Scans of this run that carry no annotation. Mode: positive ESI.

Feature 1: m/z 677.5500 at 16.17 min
186.0776 13
185.0769 31
184.0732 100

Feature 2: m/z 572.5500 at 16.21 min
497.4831 20
329.2716 17
328.2698 14
274.2289 14
273.2142 100
272.2206 99
255.2365 20
254.2209 19
226.1372 42
225.1293 46
149.1011 7
137.0526 7
135.0486 9
123.0659 6

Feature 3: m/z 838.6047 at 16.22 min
820.7286 9
803.5628 10
802.4879 100
780.6587 57
779.7603 8
778.7360 5
728.5999 3
698.7139 6
653.6118 6
558.2151 13
556.2790 8

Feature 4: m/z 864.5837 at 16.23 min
806.6030 11
804.4395 100
803.4966 7
802.5220 6
801.5490 5
782.3834 9
779.4965 7
763.5758 10
697.5822 14
629.5058 9
607.4128 26
566.2855 5
324.1891 8
257.9522 20

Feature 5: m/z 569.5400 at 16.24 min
496.6042 13
328.3099 13
272.2644 100
271.2911 12
254.3158 21
225.1818 48
207.1483 4
163.0427 4
151.1035 3
149.1021 7
137.1593 5
135.0741 9
123.0815 5
121.0292 4

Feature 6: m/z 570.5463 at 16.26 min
497.5277 5
496.5329 11
328.3378 15
273.3125 23
272.3247 100
254.3071 21
226.2152 8
225.1830 44
207.2579 4
172.1128 5
158.2021 4
135.0851 9
123.0881 4
121.0801 4

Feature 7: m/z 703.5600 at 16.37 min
685.6111 14
186.0531 12
185.0408 30
184.0524 100

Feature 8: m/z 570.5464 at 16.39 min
553.4744 10
514.6174 4
496.5513 15
328.3588 17
273.2238 8
272.2877 100
271.3371 8
254.2902 19
225.2163 50
172.1987 5
149.1311 6
137.1510 5
135.1658 13
121.0895 5

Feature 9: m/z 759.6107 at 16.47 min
742.5499 11
731.0930 14
723.7839 20
716.7043 18
715.6414 24
701.5870 21
700.5058 100
639.4133 17
633.4055 13
621.1192 31
577.4776 12
576.4747 37
503.2995 20
184.0856 68

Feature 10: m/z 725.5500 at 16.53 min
666.4126 51
665.5367 100
664.7147 12
541.4688 5

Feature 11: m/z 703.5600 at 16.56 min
685.6134 16
185.9856 15
184.9937 31
184.0092 100

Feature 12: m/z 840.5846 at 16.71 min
823.6476 16
822.5994 21
808.4571 30
782.6680 18
781.6997 34
780.5367 27
776.8814 9
755.4718 20
739.5520 43
724.6781 19
583.5328 100
542.1763 11
324.3670 14
258.0586 99

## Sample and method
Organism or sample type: Homo sapiens
Acquired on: LTQ Velos ETD
Study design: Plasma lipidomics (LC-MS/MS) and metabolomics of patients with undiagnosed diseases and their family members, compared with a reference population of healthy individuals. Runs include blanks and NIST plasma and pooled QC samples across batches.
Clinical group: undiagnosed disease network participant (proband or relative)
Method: LC-MS/MS lipidomics, positive mode
Material: blood plasma
Data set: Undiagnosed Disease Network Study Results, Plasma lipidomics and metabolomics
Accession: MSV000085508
